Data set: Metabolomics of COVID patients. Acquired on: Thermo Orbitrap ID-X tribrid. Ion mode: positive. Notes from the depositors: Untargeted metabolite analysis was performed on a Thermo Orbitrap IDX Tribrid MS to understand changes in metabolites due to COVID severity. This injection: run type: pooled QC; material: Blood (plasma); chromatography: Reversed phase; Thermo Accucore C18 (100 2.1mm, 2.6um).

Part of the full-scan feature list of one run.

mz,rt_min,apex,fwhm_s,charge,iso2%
242.154,6.58,1.5e5,5,-,-
279.170,6.58,1.5e5,7,-,-
101.009,6.60,7.4e5,3,-,-
245.150,6.60,5.7e5,6,-,-
304.056,6.60,1.6e5,5,-,-
256.015,6.61,1.3e6,5,1,69
272.186,6.61,3.5e5,6,-,-
131.086,6.62,3.0e5,9,-,-
231.088,6.63,8.5e5,4,1,-
217.082,6.64,1.5e6,5,-,-
531.289,6.64,2.6e5,8,2,-
302.196,6.64,2.4e5,6,-,-
408.125,6.64,1.5e5,4,-,-
160.060,6.65,1.6e6,7,-,-
102.055,6.66,1.7e6,7,-,-
608.312,6.66,2.7e5,5,-,-
415.254,6.66,2.2e5,6,-,-
354.194,6.66,1.9e5,5,3,-
315.120,6.66,1.5e5,3,-,-
294.096,6.67,6.3e5,21,-,-
530.788,6.67,6.1e5,6,1,-
613.268,6.67,4.0e5,5,1,-
218.042,6.68,2.5e5,7,-,-
227.104,6.68,1.5e5,5,-,-
95.086,6.69,2.3e5,6,-,-
477.169,6.70,2.3e5,6,1,-
196.060,6.71,1.4e6,7,1,-
121.028,6.71,1.2e6,7,1,-
256.110,6.72,9.2e5,6,1,38
235.085,6.72,7.9e5,11,-,-
171.067,6.72,2.8e5,5,-,-
280.013,6.72,1.7e5,6,-,-
416.212,6.73,2.0e6,6,1,-
293.088,6.73,9.3e5,23,-,-
399.186,6.73,7.1e5,6,1,-
219.070,6.73,3.3e5,6,-,-
437.142,6.73,2.3e5,6,-,-
250.180,6.74,4.4e5,6,1,-
238.099,6.74,4.2e5,7,-,-
111.117,6.75,2.3e5,5,-,-
102.055,6.75,1.7e6,7,-,-
160.060,6.75,1.4e6,4,-,-
262.111,6.76,2.0e5,8,-,-
211.144,6.78,2.9e5,7,-,-
101.009,6.79,8.1e5,11,-,-
369.049,6.79,1.9e5,8,-,-
85.963,6.79,1.8e5,17,-,-
275.212,6.81,7.9e5,6,1,-
249.076,6.81,2.4e5,8,-,-
235.085,6.82,9.0e5,12,-,-
119.086,6.82,3.7e5,202,-,-
307.079,6.82,2.8e5,7,-,-
217.082,6.84,1.6e6,26,-,-
293.108,6.84,7.9e5,33,-,-
70.981,6.84,5.0e5,20,-,-
444.223,6.84,1.8e5,4,-,-
409.116,6.85,1.5e5,4,-,-
235.087,6.86,6.7e5,4,-,-
347.124,6.86,2.1e5,5,-,-
160.060,6.87,1.4e6,12,-,-
235.081,6.87,1.6e5,9,-,-
102.055,6.88,1.7e6,6,-,-
217.107,6.88,2.8e5,4,-,-
239.089,6.89,1.5e5,6,-,-
227.104,6.91,5.0e5,6,2,-
415.254,6.92,1.6e6,6,1,4
102.055,6.92,1.6e6,3,-,-
294.096,6.92,5.9e5,24,-,-
156.138,6.92,2.9e5,6,-,-
166.026,6.93,1.3e6,16,2,-
293.088,6.93,9.2e5,18,-,-
235.085,6.95,7.3e5,7,-,-
173.536,6.95,1.5e5,20,-,-
241.068,6.97,2.1e5,5,-,-
159.065,6.97,1.5e5,5,-,-
451.215,6.98,1.5e6,5,1,4
160.060,6.98,1.3e6,72,-,-
446.259,6.98,1.3e6,5,1,-
101.009,6.98,8.8e5,15,-,-
429.233,6.98,6.6e5,5,1,-
302.020,6.98,3.3e5,249,-,-
301.137,6.98,2.9e5,7,-,-
234.094,6.98,2.5e5,6,-,-
441.182,6.99,1.7e6,5,1,32
218.085,7.01,1.7e5,37,-,-
70.981,7.02,5.5e5,7,-,-
303.029,7.03,1.5e6,5,2,-
605.051,7.03,4.3e5,5,1,-
304.027,7.04,2.9e5,5,-,-
251.023,7.04,2.2e5,9,-,-
377.178,7.04,1.7e5,5,-,-
293.089,7.05,7.4e5,10,-,-
278.142,7.05,1.7e5,6,-,-
102.055,7.06,1.5e6,2,-,-
236.090,7.08,8.0e5,304,-,-
178.035,7.09,4.8e5,5,-,-
151.075,7.09,1.7e5,3,-,-
101.009,7.10,1.0e6,6,-,-
170.118,7.10,4.2e5,5,-,-
283.049,7.10,2.8e5,4,-,-
102.055,7.11,1.6e6,7,-,-
221.078,7.11,7.0e5,4,-,-
70.981,7.11,5.5e5,8,-,-
125.060,7.11,3.1e5,5,-,-
163.075,7.11,2.6e5,6,-,-
199.097,7.11,2.4e5,5,-,-
121.028,7.11,1.9e5,18,-,-
128.107,7.11,1.9e5,6,-,-
313.155,7.14,2.3e5,6,-,-
120.979,7.15,1.5e5,16,-,-
166.026,7.17,1.3e6,44,-,-
318.181,7.17,2.3e5,5,-,-
241.083,7.17,1.8e5,6,-,-
465.194,7.18,1.1e6,6,1,-
460.239,7.18,7.6e5,6,1,-
344.207,7.18,6.9e5,6,1,-
443.212,7.18,3.6e5,6,-,-
235.080,7.19,1.9e5,8,-,-
235.077,7.19,1.8e5,2,-,-
101.009,7.20,9.8e5,4,-,-
347.013,7.20,7.1e5,250,-,-
293.088,7.20,6.5e5,8,-,-
294.160,7.21,9.3e5,6,1,-
118.086,7.21,4.8e5,129,-,-
330.228,7.22,1.6e5,10,-,-
235.085,7.24,7.5e5,10,-,-
167.070,7.24,7.5e5,5,1,-
294.096,7.25,4.3e5,39,-,-
70.981,7.26,5.7e5,9,-,-
312.117,7.26,2.3e5,6,-,-
174.128,7.26,1.8e5,10,-,-
139.075,7.26,1.6e5,7,-,-
498.233,7.27,8.2e5,7,1,-
100.076,7.27,4.6e5,165,-,-
352.165,7.27,3.3e5,5,-,-
443.250,7.27,1.7e5,5,-,-
102.055,7.28,1.6e6,7,-,-
304.212,7.29,1.4e6,6,1,-
281.105,7.29,2.7e5,6,-,-
281.033,7.29,2.0e5,6,-,-
271.079,7.29,1.7e5,9,-,-
235.085,7.30,7.8e5,14,-,-
293.089,7.30,6.8e5,19,-,-
490.153,7.30,4.1e5,6,1,-
190.050,7.30,4.0e5,16,-,-
74.097,7.30,3.4e5,178,-,-
179.070,7.31,3.3e5,5,1,-
105.034,7.31,2.8e5,5,-,-
219.063,7.31,1.8e5,6,-,-
476.306,7.32,1.2e6,6,1,-
249.117,7.32,3.1e5,6,-,-
481.262,7.33,1.3e6,5,1,-
101.009,7.33,9.1e5,7,-,-
459.280,7.33,7.7e5,5,1,-
293.108,7.35,6.1e5,41,-,-
283.008,7.35,6.1e5,6,1,103
267.979,7.35,2.1e5,6,-,-
265.981,7.35,1.9e5,6,-,-
101.009,7.36,9.3e5,3,-,-
143.107,7.37,2.9e5,6,-,-
235.103,7.37,2.4e5,11,-,-
308.109,7.37,1.8e5,4,-,-
293.114,7.37,1.6e5,14,-,-
473.259,7.38,2.7e5,6,1,-
495.241,7.39,6.0e5,5,1,-
490.286,7.39,4.7e5,5,1,-
120.979,7.39,1.9e5,18,-,-
256.107,7.39,1.9e5,6,-,-
217.082,7.39,1.6e6,19,-,-
179.064,7.39,3.8e5,8,-,-
274.201,7.39,2.8e5,11,-,-
257.150,7.42,1.1e6,6,1,-
312.117,7.42,1.7e5,5,-,-
190.090,7.43,4.7e5,102,-,-
84.961,7.43,2.1e5,11,-,-
235.106,7.47,2.2e5,12,-,-
409.179,7.47,1.8e5,5,-,-
235.085,7.50,9.3e5,21,-,-
293.089,7.50,6.6e5,23,-,-
101.009,7.51,9.9e5,8,-,-
237.007,7.51,1.7e5,5,-,-
235.098,7.52,9.2e5,15,-,-
70.981,7.52,5.8e5,7,-,-
143.107,7.52,3.4e5,6,-,-
106.964,7.52,3.0e5,39,-,-
109.101,7.52,1.5e5,5,-,-
206.081,7.53,6.7e5,10,1,-
290.034,7.53,1.5e5,10,-,-
349.018,7.54,1.4e6,321,-,-
504.265,7.55,3.2e5,7,-,-
228.063,7.55,1.8e5,9,-,-
131.086,7.56,2.9e5,194,-,-
120.979,7.56,2.1e5,15,-,-
509.221,7.57,4.4e5,6,1,-
445.243,7.58,2.5e5,5,2,-
181.084,7.58,2.3e5,6,-,-
141.091,7.59,2.0e5,10,-,-
350.021,7.59,1.8e5,55,-,-
203.128,7.59,1.8e5,5,-,-
94.065,7.59,1.8e5,6,-,-
